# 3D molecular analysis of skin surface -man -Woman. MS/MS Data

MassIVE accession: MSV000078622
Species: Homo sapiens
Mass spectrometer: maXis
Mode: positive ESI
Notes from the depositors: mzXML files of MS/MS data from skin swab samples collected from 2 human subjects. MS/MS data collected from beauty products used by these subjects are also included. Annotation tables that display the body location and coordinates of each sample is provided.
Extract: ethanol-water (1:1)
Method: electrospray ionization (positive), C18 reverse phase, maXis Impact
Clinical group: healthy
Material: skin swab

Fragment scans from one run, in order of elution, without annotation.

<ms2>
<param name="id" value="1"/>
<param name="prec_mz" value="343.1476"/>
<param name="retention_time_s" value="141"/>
<x>105.035 163.072 343.151 106.039 164.073 279.014 339.107 334.887 219.057 96.938 340.347 249.930 106.094 159.931</x>
<rel>1000 704 475 466 432 390 365 280 246 229 186 136 76 51</rel>
</ms2>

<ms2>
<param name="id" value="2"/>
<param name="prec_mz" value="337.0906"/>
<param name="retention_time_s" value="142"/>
<x>328.659 255.002 306.843 322.139 295.970 335.185 247.090 242.150 244.158 333.937 101.033 324.132</x>
<rel>1000 800 672 655 636 545 527 436 436 418 291 273</rel>
</ms2>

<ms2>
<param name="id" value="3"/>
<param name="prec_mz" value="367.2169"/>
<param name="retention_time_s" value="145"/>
<x>365.134 204.263 365.054 350.177 265.767 364.838 347.701 169.828 303.107 345.178 243.105 206.882 171.985 363.823 365.416</x>
<rel>1000 190 190 187 179 161 154 139 139 132 110 106 103 70 48</rel>
</ms2>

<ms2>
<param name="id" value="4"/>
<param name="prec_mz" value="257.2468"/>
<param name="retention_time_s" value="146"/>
<x>215.140 237.187 255.123 181.086 109.102 167.144 235.999 169.030 215.940 241.037 232.757 219.214</x>
<rel>1000 833 833 812 687 687 687 666 646 625 562 291</rel>
</ms2>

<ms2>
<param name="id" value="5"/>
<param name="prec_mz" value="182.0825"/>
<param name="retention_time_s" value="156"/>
<x>141.959 159.970 155.106 170.082 99.946 146.084 95.975 113.970 123.047 125.062 130.966 145.101 142.968 165.089 158.129</x>
<rel>1000 333 227 204 194 194 190 190 190 185 185 162 120 120 83</rel>
</ms2>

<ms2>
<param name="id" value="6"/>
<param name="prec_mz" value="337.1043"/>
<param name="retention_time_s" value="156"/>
<x>337.105 229.989 121.083 163.087 159.106 226.115 335.252 287.799 286.143 317.991 296.110 273.114 293.046</x>
<rel>1000 159 150 138 135 135 117 111 105 102 93 81 78</rel>
</ms2>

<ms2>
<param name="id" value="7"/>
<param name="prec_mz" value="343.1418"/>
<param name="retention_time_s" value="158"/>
<x>163.075 272.920 156.088 105.033 201.126 181.054 123.042 280.062 341.255 106.041</x>
<rel>1000 645 634 613 452 409 398 398 344 333</rel>
</ms2>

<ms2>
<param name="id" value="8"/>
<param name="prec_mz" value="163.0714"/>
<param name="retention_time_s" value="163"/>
<x>139.983 161.057 105.034 143.991 122.165</x>
<rel>1000 956 826 761 369</rel>
</ms2>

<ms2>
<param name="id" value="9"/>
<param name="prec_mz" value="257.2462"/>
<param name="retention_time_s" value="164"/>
<x>255.075 111.082 115.080 219.222 236.944 137.134 215.951 239.149 142.094 163.077 237.223 167.107 239.097 255.237 255.123 199.116 238.217 182.217</x>
<rel>1000 907 815 815 796 778 722 722 685 685 685 667 648 611 500 352 241 93</rel>
</ms2>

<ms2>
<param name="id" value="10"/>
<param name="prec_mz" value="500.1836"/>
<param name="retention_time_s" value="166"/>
<x>405.157 454.696 175.155 431.500 244.080 310.824 186.091 127.134 365.129 408.988 83.030 325.171 323.226 493.120 301.097 239.094 311.055 481.110 301.045 337.117 498.411 278.309</x>
<rel>1000 932 831 729 712 712 695 678 678 644 610 576 559 559 508 491 491 491 424 424 424 407</rel>
</ms2>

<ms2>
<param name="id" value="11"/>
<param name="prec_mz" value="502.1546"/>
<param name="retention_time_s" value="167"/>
<x>502.154 492.235 385.209 477.089 341.107 457.135 474.779 297.128 317.076 483.986 458.088 245.141 295.196 369.100 196.936 295.114 368.034 499.802 385.311 96.918 316.176</x>
<rel>1000 568 432 432 387 369 360 351 351 333 324 279 270 261 234 234 216 171 144 135 135</rel>
</ms2>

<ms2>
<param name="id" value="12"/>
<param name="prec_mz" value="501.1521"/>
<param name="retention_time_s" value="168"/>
<x>501.153 185.084 324.031 412.052 127.086 470.171 137.056 499.153 499.188 445.049 163.062 305.940 457.143 476.098 453.194 482.717 469.364 110.973 442.228 391.189 173.077 334.122</x>
<rel>1000 136 105 101 97 95 93 93 93 89 85 85 85 85 83 83 81 79 78 76 74 74</rel>
</ms2>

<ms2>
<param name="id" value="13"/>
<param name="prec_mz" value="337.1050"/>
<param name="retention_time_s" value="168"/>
<x>337.105 115.058 280.268 105.037 321.286 271.934 320.149 94.042 88.062 271.101 319.110 335.182 225.012 225.866</x>
<rel>1000 106 91 89 87 83 79 71 58 58 54 54 52 12</rel>
</ms2>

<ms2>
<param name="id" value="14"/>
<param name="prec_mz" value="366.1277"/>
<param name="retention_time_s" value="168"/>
<x>366.128 145.043 292.085 242.134 342.174 129.945 283.050 350.948 312.823 281.018 321.214 356.240</x>
<rel>1000 810 762 746 746 667 635 619 587 571 492 444</rel>
</ms2>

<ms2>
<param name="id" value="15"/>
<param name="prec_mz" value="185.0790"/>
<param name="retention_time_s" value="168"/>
<x>141.961 97.970 169.081 114.971 117.963 161.960 185.079 113.968 183.097 159.968 155.070 145.953 111.046 182.987 139.040 125.982 169.125 153.056 144.136 145.161 146.820 115.067</x>
<rel>1000 609 505 409 381 381 381 371 371 362 333 324 314 314 295 286 267 190 152 143 143 67</rel>
</ms2>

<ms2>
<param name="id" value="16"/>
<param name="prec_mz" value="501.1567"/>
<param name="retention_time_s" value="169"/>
<x>501.156 455.091 169.056 283.158 495.469 206.102 487.215 396.138 380.113 498.144 337.098 275.068 471.104 499.229 457.071 247.049 263.068 343.114 453.555 463.022 395.291 273.121</x>
<rel>1000 196 186 176 169 166 166 159 152 149 142 139 139 132 128 125 125 125 125 125 122 118</rel>
</ms2>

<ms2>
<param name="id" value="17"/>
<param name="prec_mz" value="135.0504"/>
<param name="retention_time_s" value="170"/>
<x>97.989 135.054</x>
<rel>1000 820</rel>
</ms2>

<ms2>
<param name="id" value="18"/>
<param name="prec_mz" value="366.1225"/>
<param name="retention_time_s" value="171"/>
<x>136.869 166.152 243.102 105.033 337.051 363.941 148.051 185.091 257.248 251.089 294.940 223.123 335.019 177.057 327.164 329.201 355.013 191.969 221.826 351.128 355.347 325.086</x>
<rel>1000 947 947 911 804 786 768 715 679 661 661 643 643 625 589 589 589 572 572 554 554 536</rel>
</ms2>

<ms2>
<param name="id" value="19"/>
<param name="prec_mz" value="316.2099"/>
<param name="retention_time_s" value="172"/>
<x>316.213 149.061 150.067 263.089 174.024 154.073 167.071 194.057 102.095 168.058 157.979 182.054 259.061 209.078 224.064 270.110 205.790 139.043 185.077 195.059 107.043 201.123</x>
<rel>1000 557 302 251 241 210 206 179 175 172 168 155 148 137 134 131 127 124 124 124 117 117</rel>
</ms2>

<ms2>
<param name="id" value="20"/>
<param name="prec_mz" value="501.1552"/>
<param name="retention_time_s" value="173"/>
<x>501.159 406.106 495.023 286.036 487.106 297.139 227.879 380.083 382.812 393.698 454.985 297.101 137.065 317.084 499.514 304.999 313.204 337.110 327.103 241.148 329.078 298.062</x>
<rel>1000 92 92 87 87 81 78 78 75 72 72 68 66 66 65 62 62 62 60 59 59 57</rel>
</ms2>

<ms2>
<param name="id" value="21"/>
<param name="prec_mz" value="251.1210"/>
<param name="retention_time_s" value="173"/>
<x>157.107 246.094 233.003 233.222 192.113 113.858 157.067 211.975 234.116 133.102 148.990</x>
<rel>1000 860 755 702 667 649 649 632 544 158 105</rel>
</ms2>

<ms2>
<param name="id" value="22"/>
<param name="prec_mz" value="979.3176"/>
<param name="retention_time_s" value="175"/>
<x>501.159 392.940 502.155 626.250 516.140 331.017 372.143 671.245 467.522 380.968 471.110 503.209 667.013 786.985 340.954 834.694 499.443 789.197 599.141 505.135 501.658 342.930</x>
<rel>1000 496 395 386 370 344 344 328 311 302 302 302 302 294 286 277 260 260 244 219 210 202</rel>
</ms2>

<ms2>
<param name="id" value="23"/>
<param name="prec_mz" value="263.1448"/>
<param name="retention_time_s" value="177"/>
<x>261.113 261.105 116.077 244.118 207.169 215.084 117.074 197.046 243.059 180.936 135.063 213.051</x>
<rel>1000 636 625 580 500 500 466 455 409 398 250 159</rel>
</ms2>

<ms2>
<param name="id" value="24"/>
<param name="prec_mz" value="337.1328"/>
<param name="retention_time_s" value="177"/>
<x>213.089 335.092 335.208 293.179 335.183 205.089 312.015 330.861 335.062 110.069 322.329 291.039 275.095</x>
<rel>1000 846 789 769 769 750 693 693 693 673 596 577 327</rel>
</ms2>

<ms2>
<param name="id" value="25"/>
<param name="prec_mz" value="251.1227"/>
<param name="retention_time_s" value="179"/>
<x>251.125 186.963 185.063 128.021 163.143 105.033 184.065 193.087 249.105 233.008 107.943 167.117 153.848 176.067 233.096 249.074 214.911 133.971 245.067 249.119 180.917 201.007</x>
<rel>1000 155 152 149 149 147 147 147 147 144 141 141 135 132 129 121 109 106 106 101 92 92</rel>
</ms2>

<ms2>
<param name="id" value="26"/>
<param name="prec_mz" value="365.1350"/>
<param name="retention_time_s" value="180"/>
<x>365.137 362.852 196.125 147.038 285.713 363.156 109.977 239.124 188.081 249.071 288.691 243.102 138.982 155.872 207.111 139.050 145.903 357.959 169.058 255.762 315.324 146.132</x>
<rel>1000 101 94 92 86 83 77 76 74 72 70 65 59 59 59 58 56 56 52 52 47 45</rel>
</ms2>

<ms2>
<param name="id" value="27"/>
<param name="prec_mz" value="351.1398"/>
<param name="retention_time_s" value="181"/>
<x>351.137 187.113 314.155 199.048 325.111 174.989 208.084 237.107 308.135 349.176 277.825 282.168 235.109 305.148 248.742 310.273</x>
<rel>1000 444 430 363 348 333 319 304 289 274 244 230 222 222 119 111</rel>
</ms2>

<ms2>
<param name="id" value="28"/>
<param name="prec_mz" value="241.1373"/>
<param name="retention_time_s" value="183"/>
<x>241.140 139.116 124.013 222.111 239.123 183.095 132.105 193.990 133.086 183.133 189.132 205.197 197.126 205.120 165.079 221.077 224.129 222.090 171.057 207.126 225.156 223.132</x>
<rel>1000 504 442 434 434 425 398 372 363 363 363 354 319 319 301 301 283 274 265 239 230 133</rel>
</ms2>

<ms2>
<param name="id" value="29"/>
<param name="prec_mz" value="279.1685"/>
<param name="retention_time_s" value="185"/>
<x>241.020 131.050 120.082 165.086 234.164 267.082 245.098 260.090 137.080 194.034 220.045 277.181 277.106 231.104 166.080 223.090 166.103 279.165 220.083 277.145 133.049 195.921</x>
<rel>1000 982 944 944 908 908 870 870 852 852 852 852 833 740 722 667 648 611 555 537 519 426</rel>
</ms2>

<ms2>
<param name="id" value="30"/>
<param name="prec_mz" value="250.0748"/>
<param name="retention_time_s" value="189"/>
<x>250.077 125.097 127.077 184.060 112.878 131.084 165.954 221.050 231.134 115.963 183.143 83.019 115.052</x>
<rel>1000 421 289 289 277 245 207 207 201 182 170 151 101</rel>
</ms2>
